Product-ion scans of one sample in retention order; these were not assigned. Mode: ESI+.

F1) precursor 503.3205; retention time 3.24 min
ProductMz|Relative
87.046|87
89.062|931
90.066|44
133.090|1000
134.093|58
175.102|33
177.118|226

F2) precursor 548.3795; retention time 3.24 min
ProductMz|Relative
89.062|555
126.025|64
131.073|70
133.089|1000
134.092|99
177.118|511
178.121|52
181.056|47
221.143|126
265.150|61
265.173|61
268.092|46
305.145|62
307.161|233
308.161|48
323.158|135
337.115|169
459.298|61
476.259|55
503.321|474
504.322|97
548.379|503

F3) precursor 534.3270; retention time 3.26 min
ProductMz|Relative
87.047|179
89.062|410
103.042|1000
103.078|31
104.045|52
121.090|31
131.074|125
133.090|636
134.094|43
147.069|164
163.101|62
175.102|69
177.118|243
191.097|73
207.128|60
221.145|44
235.124|63
307.163|52
481.275|287
517.299|111
518.303|33

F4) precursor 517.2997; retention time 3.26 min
ProductMz|Relative
87.046|168
89.062|930
103.042|813
104.045|66
107.073|32
131.076|63
133.090|1000
134.094|54
147.070|117
163.099|45
175.102|63
177.119|362
221.144|50
247.093|37
249.118|95
275.091|48
291.126|37
293.148|30
503.323|128

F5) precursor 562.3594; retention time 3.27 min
ProductMz|Relative
87.048|115
89.062|160
103.042|445
133.090|194
147.068|117
149.064|232
167.077|110
177.118|290
211.140|108
249.119|336
251.134|198
265.150|105
285.117|159
299.162|119
305.141|112
307.162|806
321.131|102
323.157|186
337.116|1000
338.117|179
517.293|208
562.359|355

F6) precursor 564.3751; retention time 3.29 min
ProductMz|Relative
87.047|39
89.062|432
131.074|42
133.090|1000
134.094|77
175.102|46
177.118|495
178.121|44
221.145|103
265.173|52
307.160|33
337.115|47
503.320|31
547.349|278
548.352|81
564.376|65

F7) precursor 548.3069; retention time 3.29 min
ProductMz|Relative
87.047|63
89.062|645
90.065|38
103.042|131
131.075|46
133.090|1000
134.093|60
147.070|34
175.101|46
177.118|345
221.146|45
249.120|34

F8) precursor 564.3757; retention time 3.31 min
ProductMz|Relative
87.047|56
89.062|660
90.066|34
131.074|44
133.090|1000
134.093|77
175.102|37
177.118|403
178.122|38
221.145|79
265.173|35
293.153|37
547.350|202
548.352|55
564.375|50

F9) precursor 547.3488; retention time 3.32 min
ProductMz|Relative
87.047|92
89.062|905
90.066|45
131.074|35
133.090|1000
134.093|75
175.102|38
177.118|314
178.122|33
221.146|44
285.140|32

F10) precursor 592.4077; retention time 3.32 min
ProductMz|Relative
89.062|455
131.074|45
133.090|1000
134.094|80
175.100|35
177.118|538
178.121|65
221.145|120
265.173|42
267.168|33
293.154|52
307.162|70
309.202|36
337.115|39
503.320|37
547.349|374
548.352|91
549.355|34
592.408|698

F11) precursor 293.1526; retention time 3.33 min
ProductMz|Relative
100.993|83
119.007|81
139.056|198
145.021|131
148.062|105
161.071|439
163.034|389
174.077|205
181.044|228
183.084|202
189.049|182
205.098|151
207.061|589
218.106|81
225.072|206
227.114|108
233.077|353
249.126|174
251.088|717
271.140|416
277.105|453
293.152|1000

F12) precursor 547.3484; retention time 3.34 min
ProductMz|Relative
87.046|107
89.063|1000
90.066|47
126.026|47
133.090|963
134.094|59
177.118|361
221.146|40
245.077|63
263.090|118
267.165|383
268.170|36
285.140|44
301.107|117
305.143|60
307.160|164
319.118|293
320.119|44
333.231|49
351.246|41
458.252|50
545.274|65

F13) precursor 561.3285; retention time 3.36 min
ProductMz|Relative
87.048|156
89.062|780
103.042|645
131.074|102
133.090|1000
134.094|74
147.069|79
175.102|68
177.118|279
191.098|48
221.145|42
265.146|41
267.167|291
268.172|45
301.144|105
307.160|45
317.083|37
319.119|82
319.160|53
321.140|117
337.117|58
547.350|87

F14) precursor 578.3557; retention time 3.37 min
ProductMz|Relative
89.063|57
103.042|167
133.090|93
177.118|30
267.166|1000
268.170|82
337.116|131

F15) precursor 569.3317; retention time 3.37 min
ProductMz|Relative
167.082|11
177.096|11
181.055|11
193.093|11
249.123|29
267.165|159
268.171|37
301.142|30
302.143|9
315.169|21
321.147|11
322.147|9
323.121|12
323.155|63
325.143|13
325.177|26
325.211|29
329.138|32
337.116|14
567.201|9
567.304|9
569.331|1000

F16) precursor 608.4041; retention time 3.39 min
ProductMz|Relative
87.047|56
89.062|612
131.074|44
133.090|1000
134.094|77
175.103|51
177.118|415
178.121|35
221.146|79
265.173|37
267.165|76
591.377|217
592.380|67
608.404|86

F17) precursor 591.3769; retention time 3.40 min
ProductMz|Relative
87.047|79
89.062|729
90.066|34
131.075|39
133.090|1000
134.094|64
175.102|42
177.118|362
178.122|30
221.146|53
267.165|30

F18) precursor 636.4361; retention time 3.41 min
ProductMz|Relative
87.046|42
89.062|377
131.074|56
133.090|1000
134.094|61
175.101|43
177.118|550
178.119|33
179.133|32
181.055|43
219.129|33
221.147|121
265.172|66
267.166|94
283.130|34
301.141|105
309.200|47
321.178|35
397.130|115
591.377|365
592.381|118
636.437|871

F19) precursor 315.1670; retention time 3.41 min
ProductMz|Relative
105.036|362
106.041|32
149.065|1000
150.068|124
161.070|61
163.034|49
181.049|48
189.051|33
196.092|47
207.061|111
218.106|30
233.077|85
251.089|146
271.140|31
277.104|72
293.153|95
315.167|269

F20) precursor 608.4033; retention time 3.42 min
ProductMz|Relative
87.047|83
89.062|671
90.066|46
103.042|159
131.074|63
133.090|1000
134.093|75
175.101|69
177.118|396
178.121|49
181.055|45
221.146|101
267.165|398
268.168|40
349.170|31
365.149|47
367.181|30
591.377|164
592.380|48
608.405|59

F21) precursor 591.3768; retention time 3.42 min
ProductMz|Relative
87.047|76
89.062|738
131.073|76
133.090|1000
134.094|85
149.063|52
177.118|275
178.120|65
245.144|54
267.165|260
285.142|98
287.119|80
305.147|59
307.120|73
319.118|120
325.209|117
326.211|102
327.154|56
329.169|61
331.126|60
349.173|82
351.189|160

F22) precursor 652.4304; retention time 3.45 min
ProductMz|Relative
87.047|51
89.062|419
131.074|52
133.090|1000
134.093|69
175.102|55
177.118|455
178.122|35
221.146|94
265.173|44
309.203|35
337.116|191
338.120|31
635.404|263
636.407|86
652.431|163

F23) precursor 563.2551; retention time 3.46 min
ProductMz|Relative
133.089|85
167.073|61
177.118|65
245.077|130
247.103|193
263.088|255
267.166|253
268.170|56
285.139|87
291.129|128
293.145|57
295.163|125
301.106|401
305.149|99
307.162|218
319.115|1000
320.120|88
321.140|148
323.157|57
337.115|168
338.119|62
563.248|62

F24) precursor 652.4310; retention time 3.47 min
ProductMz|Relative
87.047|66
89.062|611
131.074|58
133.090|1000
134.094|65
175.102|55
177.118|408
178.121|35
221.146|93
265.174|34
307.161|38
309.199|31
337.115|242
338.120|48
635.403|196
636.406|69
652.430|121

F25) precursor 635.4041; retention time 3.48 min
ProductMz|Relative
87.047|91
89.062|767
90.066|32
131.075|49
133.090|1000
134.094|71
175.102|44
177.117|361
178.122|53
221.147|66
291.130|73
307.161|93
321.142|144
323.156|61
337.117|67
351.190|106
353.207|54
633.268|30

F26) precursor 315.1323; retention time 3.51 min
ProductMz|Relative
105.037|339
149.064|1000
150.067|107
227.069|41
245.078|91
263.089|71

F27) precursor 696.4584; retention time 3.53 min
ProductMz|Relative
87.047|69
89.062|503
131.075|59
133.090|1000
134.094|84
175.101|66
177.118|440
178.121|38
221.145|99
265.172|52
309.199|35
353.229|32
511.236|57
549.171|32
679.431|220
680.434|85
696.459|182

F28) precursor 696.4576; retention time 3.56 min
ProductMz|Relative
87.047|70
89.062|542
103.041|62
131.074|58
133.090|1000
134.094|63
175.101|60
177.118|461
221.144|108
323.127|60
341.141|62
351.194|57
367.218|58
381.199|46
395.215|65
409.230|54
507.173|109
509.185|190
511.237|288
679.430|151
680.438|62
696.459|197

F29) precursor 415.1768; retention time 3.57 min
ProductMz|Relative
163.118|34
167.078|34
171.040|45
173.064|47
189.049|54
205.092|32
217.092|46
227.067|295
228.071|34
245.078|900
246.082|82
263.088|1000
264.092|83
265.092|30
281.100|90
415.176|79

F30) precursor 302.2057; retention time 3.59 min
ProductMz|Relative
93.073|140
97.068|156
101.061|84
107.052|111
107.089|131
111.083|124
123.084|169
125.064|169
131.089|116
135.084|106
145.105|101
149.102|224
167.113|181
183.108|84
189.133|165
191.112|295
207.143|144
209.123|1000
210.129|94
231.146|107
249.156|362
267.167|183

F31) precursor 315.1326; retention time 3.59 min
ProductMz|Relative
105.036|368
107.052|388
133.069|105
147.086|48
149.064|1000
150.067|66

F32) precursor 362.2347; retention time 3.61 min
ProductMz|Relative
73.031|304
80.057|150
89.062|769
102.071|199
105.036|678
107.054|135
133.090|285
145.106|102
149.101|164
163.080|671
177.117|104
199.130|104
200.098|102
213.108|151
227.126|165
228.129|117
255.120|275
273.133|1000
274.137|122
283.114|252
301.128|338
333.156|108

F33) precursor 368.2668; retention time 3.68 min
ProductMz|Relative
83.052|1000
99.048|269
116.110|383
123.085|221
125.095|187
133.103|189
135.084|212
137.101|227
145.107|342
149.062|262
149.102|189
153.095|400
158.122|869
161.099|206
165.096|187
167.077|179
195.106|211
233.130|204
349.209|398
351.235|254
366.153|179
366.211|498

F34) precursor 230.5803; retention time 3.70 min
ProductMz|Relative
77.041|85
95.053|116
105.037|1000
106.041|103
149.065|515
150.069|86
160.997|125
163.034|53
179.008|287
181.046|35
197.020|536
198.023|52
215.031|823
216.035|68

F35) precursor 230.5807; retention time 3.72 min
ProductMz|Relative
77.042|72
95.053|134
105.038|1000
106.041|90
149.065|478
150.069|78
160.998|105
163.035|51
179.008|282
181.043|32
197.020|521
198.023|42
215.031|819
216.035|60

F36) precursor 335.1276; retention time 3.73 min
ProductMz|Relative
95.053|38
105.037|868
106.041|72
145.022|68
149.065|213
160.997|80
163.034|215
179.008|201
181.045|139
197.019|382
207.062|147
215.031|579
216.034|44
225.073|103
230.079|1000
231.082|44
233.042|35
249.053|62
267.064|329
268.068|42
285.075|543
286.078|68

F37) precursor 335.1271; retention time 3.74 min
ProductMz|Relative
95.053|47
105.037|1000
106.040|73
145.022|81
149.065|213
160.997|107
163.034|230
179.008|233
181.045|158
197.019|436
198.023|40
207.061|137
215.031|704
216.034|48
225.072|105
230.079|917
231.081|45
233.042|54
249.052|66
267.064|333
285.075|554
286.079|66

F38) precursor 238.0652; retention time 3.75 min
ProductMz|Relative
81.036|50
95.053|52
105.037|1000
105.072|105
107.089|61
109.069|53
119.089|67
123.086|43
132.976|61
133.107|133
135.087|48
145.107|42
149.066|235
150.989|467
163.031|38
169.002|230
195.017|55
195.195|39
197.020|59
212.993|147
213.995|39
215.029|48

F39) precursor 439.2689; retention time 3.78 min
ProductMz|Relative
89.063|108
124.085|34
133.090|94
177.118|43
231.108|132
233.087|1000
234.092|43
437.267|112

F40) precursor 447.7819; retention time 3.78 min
ProductMz|Relative
89.062|723
109.069|115
123.086|160
133.091|1000
135.086|130
144.083|149
149.066|214
159.121|127
177.119|448
199.099|135
218.107|209
233.084|704
234.091|449
235.097|391
235.136|143
240.125|148
262.137|187
277.105|196
285.075|165
295.220|137
425.237|199
445.248|117

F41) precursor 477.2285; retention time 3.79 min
ProductMz|Relative
107.054|75
149.066|69
199.082|63
211.083|107
223.083|117
233.087|392
234.091|52
237.099|190
250.106|46
251.115|87
261.138|83
265.150|464
266.155|91
267.130|1000
267.165|299
268.132|132
268.172|55
279.148|468
280.150|106
285.126|67
297.160|395
298.162|82

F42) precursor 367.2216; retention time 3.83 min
ProductMz|Relative
95.088|32
119.089|30
135.085|34
147.085|32
149.102|48
153.098|38
165.096|29
167.076|65
215.029|38
233.121|41
249.154|69
251.133|565
252.138|119
265.149|31
291.167|48
293.148|96
309.177|45
349.210|224
350.214|29
365.158|84
365.206|316
367.222|1000

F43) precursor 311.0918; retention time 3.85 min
ProductMz|Relative
92.052|193
108.048|352
127.055|39
141.058|37
149.065|34
154.067|100
155.074|77
156.017|421
156.082|1000
157.085|67
173.064|72
218.031|89
230.088|46
245.112|123
311.092|223

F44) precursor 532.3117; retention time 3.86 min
ProductMz|Relative
126.026|409
131.090|92
157.109|109
159.123|97
175.117|81
199.153|98
208.070|181
211.155|123
225.173|114
227.149|95
253.168|95
317.238|281
323.160|96
335.248|1000
336.252|231
353.259|456
354.261|99
460.267|619
461.270|241
462.275|81
478.279|462
479.281|107

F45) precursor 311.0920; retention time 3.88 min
ProductMz|Relative
92.052|230
108.048|390
110.063|35
127.054|37
141.058|37
154.067|115
155.074|87
156.017|397
156.082|1000
157.085|62
173.064|81
218.031|76
230.088|45
245.112|106
311.092|171

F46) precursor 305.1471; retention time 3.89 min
ProductMz|Relative
81.074|46
105.036|92
105.076|64
107.089|58
123.049|50
123.085|91
131.090|56
133.106|98
149.066|86
149.099|53
151.045|56
151.078|47
153.101|47
156.082|62
163.120|100
179.010|113
197.019|129
215.030|171
219.063|51
247.093|53
259.176|47
305.147|1000

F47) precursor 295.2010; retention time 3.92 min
ProductMz|Relative
93.073|289
95.089|275
97.069|260
99.045|240
105.073|342
107.090|300
109.070|278
109.105|538
123.084|300
125.101|277
131.091|266
133.105|354
135.085|429
137.101|297
147.122|279
149.101|360
153.096|379
179.012|328
197.019|464
211.083|244
215.031|1000
276.203|317

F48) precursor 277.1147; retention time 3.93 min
ProductMz|Relative
91.057|47
95.088|47
99.047|71
105.034|63
105.072|135
106.035|60
107.052|170
107.089|88
109.069|88
111.085|83
116.064|64
119.091|81
125.065|62
133.069|87
133.107|60
135.084|111
135.123|66
145.108|60
147.122|72
149.100|90
197.023|60
277.115|1000

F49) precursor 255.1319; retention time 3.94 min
ProductMz|Relative
93.070|40
95.053|56
95.088|72
105.037|820
105.074|41
107.090|46
109.107|46
111.048|54
119.089|66
121.034|101
123.085|83
133.107|41
135.085|55
137.101|40
141.097|112
149.028|36
149.065|1000
150.069|146
151.083|79
169.092|143
179.077|53
213.052|39

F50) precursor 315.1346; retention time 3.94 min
ProductMz|Relative
105.037|358
107.053|222
133.069|61
149.065|1000
150.068|88

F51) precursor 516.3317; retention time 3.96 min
ProductMz|Relative
73.031|115
89.063|383
109.105|149
126.026|332
133.090|418
135.121|130
147.122|131
149.101|117
159.121|133
161.140|175
177.120|201
199.157|108
287.212|104
305.146|1000
306.149|139
307.160|150
318.182|159
337.265|156
415.336|433
416.341|221
462.284|363
463.284|109

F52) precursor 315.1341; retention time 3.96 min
ProductMz|Relative
105.037|363
106.041|30
107.053|100
149.065|1000
150.069|93

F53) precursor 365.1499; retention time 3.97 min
ProductMz|Relative
85.068|150
99.047|134
105.035|189
121.071|167
123.085|243
145.108|177
149.065|237
167.076|213
167.111|135
215.035|222
249.122|137
249.156|171
251.133|186
277.107|289
299.095|199
307.164|174
317.104|297
347.199|277
349.211|417
363.191|799
363.228|1000
365.151|923

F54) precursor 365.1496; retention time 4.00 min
ProductMz|Relative
93.073|147
119.089|172
125.097|142
133.103|138
147.081|138
149.064|226
151.080|157
161.102|200
163.117|134
165.097|182
191.113|132
215.035|186
243.098|141
251.138|142
261.112|141
317.101|232
347.162|134
347.194|335
349.210|319
363.192|783
363.229|1000
365.151|958

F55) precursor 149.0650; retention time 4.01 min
ProductMz|Relative
77.042|306
95.052|398
105.039|1000
106.041|99
149.065|140

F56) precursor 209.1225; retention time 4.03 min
ProductMz|Relative
77.042|39
95.053|173
99.048|40
105.037|1000
106.041|33
149.065|461
150.070|39
153.097|34

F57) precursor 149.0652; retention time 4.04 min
ProductMz|Relative
77.041|279
95.052|424
96.054|46
105.038|1000
106.042|96
149.065|194

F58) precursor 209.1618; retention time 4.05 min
ProductMz|Relative
77.042|69
95.053|119
105.037|1000
106.042|35
149.066|437

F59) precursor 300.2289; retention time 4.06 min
ProductMz|Relative
85.032|208
91.058|67
93.074|81
95.088|56
99.046|60
105.038|296
105.074|67
106.042|79
109.071|76
123.086|83
127.116|70
133.104|68
138.132|142
145.107|120
149.066|1000
151.118|77
163.084|76
167.111|88
187.158|56
191.112|69
215.028|61
247.093|58

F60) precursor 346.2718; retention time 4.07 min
ProductMz|Relative
93.073|207
95.053|224
95.089|417
97.104|258
105.037|1000
106.042|304
109.106|381
111.085|286
123.083|307
125.070|205
125.100|416
127.079|331
127.116|214
133.106|252
135.085|333
137.102|297
142.129|366
160.139|220
163.079|465
164.087|437
293.224|199
346.271|230

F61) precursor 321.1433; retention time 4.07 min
ProductMz|Relative
93.070|67
95.086|72
105.036|118
105.074|90
107.052|105
107.087|75
109.069|67
119.089|65
125.102|94
135.086|108
145.107|67
149.101|69
151.083|109
151.126|59
163.083|74
165.098|72
172.093|65
215.030|70
259.105|76
305.158|61
319.161|127
321.143|1000

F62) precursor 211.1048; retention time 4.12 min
ProductMz|Relative
77.042|54
95.053|104
105.038|1000
106.041|50
149.065|426
150.068|36

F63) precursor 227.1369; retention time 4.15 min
ProductMz|Relative
79.057|458
81.073|331
91.058|412
93.073|717
95.053|257
95.089|896
99.046|159
105.038|556
105.075|371
107.054|348
107.090|887
109.067|171
117.072|321
119.090|183
121.070|331
121.106|245
130.084|192
133.107|148
135.122|941
145.107|1000
149.066|375
163.118|706

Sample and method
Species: Homo sapiens
Instrument: maXis
Preparation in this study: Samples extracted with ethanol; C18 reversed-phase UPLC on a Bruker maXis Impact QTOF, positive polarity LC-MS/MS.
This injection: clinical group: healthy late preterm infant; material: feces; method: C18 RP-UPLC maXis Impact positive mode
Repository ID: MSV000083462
